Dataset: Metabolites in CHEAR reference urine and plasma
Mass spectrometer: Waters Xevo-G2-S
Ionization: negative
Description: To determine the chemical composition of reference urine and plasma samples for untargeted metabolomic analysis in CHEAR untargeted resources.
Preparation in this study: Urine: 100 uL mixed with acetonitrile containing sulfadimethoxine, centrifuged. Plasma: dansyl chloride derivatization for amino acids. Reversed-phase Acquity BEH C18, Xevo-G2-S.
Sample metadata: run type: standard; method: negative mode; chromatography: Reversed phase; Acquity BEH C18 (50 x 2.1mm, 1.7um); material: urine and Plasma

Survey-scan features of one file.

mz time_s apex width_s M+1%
196.985 298 1.6e3 12 -
387.023 298 1.5e3 7 -
286.991 298 1.4e3 7 -
649.009 298 1.4e3 5 -
417.023 298 1.4e3 13 -
280.991 299 3.3e3 19 -
374.995 299 2.9e3 8 -
359.004 299 2.5e3 12 -
519.020 299 2.4e3 17 -
250.998 299 2.2e3 17 -
523.008 299 2.0e3 19 -
376.981 299 1.8e3 20 -
383.001 299 1.8e3 11 -
331.003 299 1.7e3 9 -
288.987 299 1.7e3 14 -
158.936 299 1.7e3 11 -
477.009 299 1.6e3 10 -
502.994 299 1.6e3 23 -
691.027 299 1.4e3 17 -
557.001 299 1.4e3 10 -
397.006 300 2.3e3 20 -
402.998 300 2.1e3 10 -
316.987 300 2.0e3 17 -
180.992 300 2.0e3 5 -
420.992 300 1.8e3 11 -
373.017 300 1.8e3 7 -
480.998 300 1.7e3 10 -
545.027 300 1.6e3 5 -
275.005 300 1.6e3 17 -
484.993 300 1.6e3 14 -
540.997 300 1.5e3 16 -
320.983 300 1.4e3 11 -
430.982 300 1.4e3 9 -
697.025 300 1.4e3 9 -
525.007 300 1.4e3 10 -
338.991 301 3.5e3 25 -
196.880 301 2.7e3 11 -
319.000 301 2.4e3 19 -
377.002 301 2.1e3 9 -
272.997 301 1.9e3 19 -
223.001 301 1.9e3 10 -
326.984 301 1.9e3 11 -
533.007 301 1.9e3 14 -
471.000 301 1.9e3 6 -
177.000 301 1.8e3 32 -
450.987 301 1.8e3 7 -
569.022 301 1.7e3 18 -
321.007 301 1.6e3 27 -
362.987 301 1.5e3 10 -
558.991 301 1.4e3 11 -
312.983 301 1.4e3 17 -
278.978 301 1.4e3 4 -
283.006 302 2.4e3 8 -
438.992 302 2.4e3 26 -
422.996 302 2.2e3 13 -
506.995 302 2.1e3 17 -
408.997 302 2.0e3 23 -
501.005 302 1.8e3 11 -
495.009 302 1.8e3 8 -
475.014 302 1.7e3 6 -
479.018 302 1.7e3 14 -
487.024 302 1.6e3 10 -
719.019 302 1.4e3 11 -
609.000 302 1.4e3 11 -
302.990 303 1.9e3 14 -
651.018 303 1.9e3 15 -
268.984 303 1.9e3 11 -
418.990 303 1.8e3 7 -
491.008 303 1.7e3 16 -
259.008 303 1.7e3 12 -
530.997 303 1.7e3 16 -
497.002 303 1.6e3 11 -
581.023 303 1.6e3 15 -
509.004 303 1.6e3 5 -
432.989 303 1.5e3 6 -
329.006 303 1.4e3 6 -
276.993 304 2.3e3 10 -
473.009 304 2.0e3 7 -
382.994 304 1.9e3 18 -
505.024 304 1.9e3 13 -
386.992 304 1.8e3 8 -
206.982 304 1.6e3 8 -
325.013 304 1.6e3 12 -
427.010 304 1.5e3 13 -
555.003 304 1.5e3 12 -
341.009 305 3.0e3 19 -
401.006 305 2.7e3 5 -
345.014 305 2.6e3 24 -
315.000 305 2.4e3 25 -
447.012 305 2.3e3 31 -
358.987 305 1.9e3 7 -
320.989 305 1.9e3 17 -
453.006 305 1.8e3 8 -
735.040 305 1.7e3 8 -
254.997 305 1.7e3 10 -
214.995 305 1.6e3 16 -
244.995 305 1.5e3 7 -
548.999 305 1.5e3 7 -
529.013 305 1.4e3 8 -
368.998 306 2.6e3 22 -
324.986 306 2.3e3 11 -
334.996 306 2.2e3 19 -
340.985 306 2.0e3 8 -
543.017 306 1.7e3 21 -
306.985 306 1.6e3 11 -
378.989 306 1.6e3 10 -
170.993 306 1.5e3 14 -
511.004 306 1.5e3 12 -
240.988 306 1.4e3 8 -
693.026 306 1.4e3 12 -
683.031 306 1.4e3 17 -
308.998 307 3.5e3 9 -
505.008 307 2.6e3 10 -
291.010 307 2.3e3 11 -
483.008 307 2.1e3 8 -
336.996 307 2.0e3 10 -
297.004 307 2.0e3 9 -
405.021 307 1.9e3 13 -
317.007 307 1.8e3 17 -
319.007 307 1.7e3 10 -
521.011 307 1.7e3 6 -
406.985 307 1.7e3 7 -
753.027 307 1.7e3 5 -
705.039 307 1.6e3 17 -
466.996 307 1.5e3 12 -
180.986 307 1.5e3 4 -
146.939 308 3.1e3 69 -
231.933 308 2.7e3 7 -
405.009 308 2.5e3 8 -
415.009 308 2.4e3 11 -
434.990 308 2.1e3 24 -
346.995 308 1.9e3 10 -
723.021 308 1.7e3 9 -
617.007 308 1.6e3 7 -
615.020 308 1.6e3 30 -
603.009 308 1.6e3 21 -
435.019 308 1.5e3 8 -
741.039 308 1.5e3 6 -
439.024 308 1.5e3 16 -
356.997 309 2.9e3 11 -
471.006 309 2.5e3 17 -
451.010 309 2.4e3 11 -
266.986 309 2.4e3 4 -
323.011 309 2.2e3 11 -
493.016 309 2.1e3 18 -
352.989 309 2.0e3 18 -
623.005 309 2.0e3 5 -
299.004 309 2.0e3 12 -
328.988 309 1.8e3 7 -
591.007 309 1.8e3 10 -
230.980 309 1.7e3 6 -
547.001 309 1.6e3 23 -
441.000 309 1.6e3 5 -
559.005 309 1.6e3 5 -
727.021 309 1.5e3 9 -
118.927 309 1.5e3 37 -
465.020 309 1.4e3 16 -
665.015 309 1.4e3 19 -
575.001 309 1.4e3 8 -
362.995 310 2.2e3 5 -
464.997 310 2.1e3 46 -
192.991 310 2.0e3 15 -
130.041 310 1.9e3 72 -
569.003 310 1.9e3 9 -
565.014 310 1.8e3 27 -
418.996 310 1.8e3 12 -
424.993 310 1.7e3 11 -
524.999 310 1.7e3 25 -
283.001 310 1.6e3 9 -
595.018 310 1.6e3 5 -
194.902 310 1.6e3 6 -
155.867 310 1.6e3 11 -
456.991 310 1.5e3 14 -
695.004 310 1.5e3 11 -
779.020 310 1.4e3 12 -
561.039 310 1.4e3 13 -
423.021 310 1.4e3 11 -
135.971 311 3.0e3 179 -
413.001 311 2.2e3 7 -
338.986 311 2.0e3 10 -
248.997 311 2.0e3 10 -
533.015 311 1.7e3 17 -
573.005 311 1.5e3 7 -
227.000 311 1.4e3 8 -
453.023 311 1.4e3 9 -
312.992 312 2.6e3 24 -
316.999 312 2.6e3 9 -
531.013 312 2.2e3 18 -
517.005 312 2.1e3 8 -
285.002 312 2.0e3 8 -
455.002 312 1.9e3 12 -
485.017 312 1.7e3 28 -
612.999 312 1.7e3 8 -
544.990 312 1.7e3 7 -
450.995 312 1.6e3 5 -
442.994 312 1.6e3 19 -
179.881 312 1.6e3 20 -
157.932 312 1.6e3 36 -
241.011 312 1.6e3 9 -
208.982 312 1.6e3 18 -
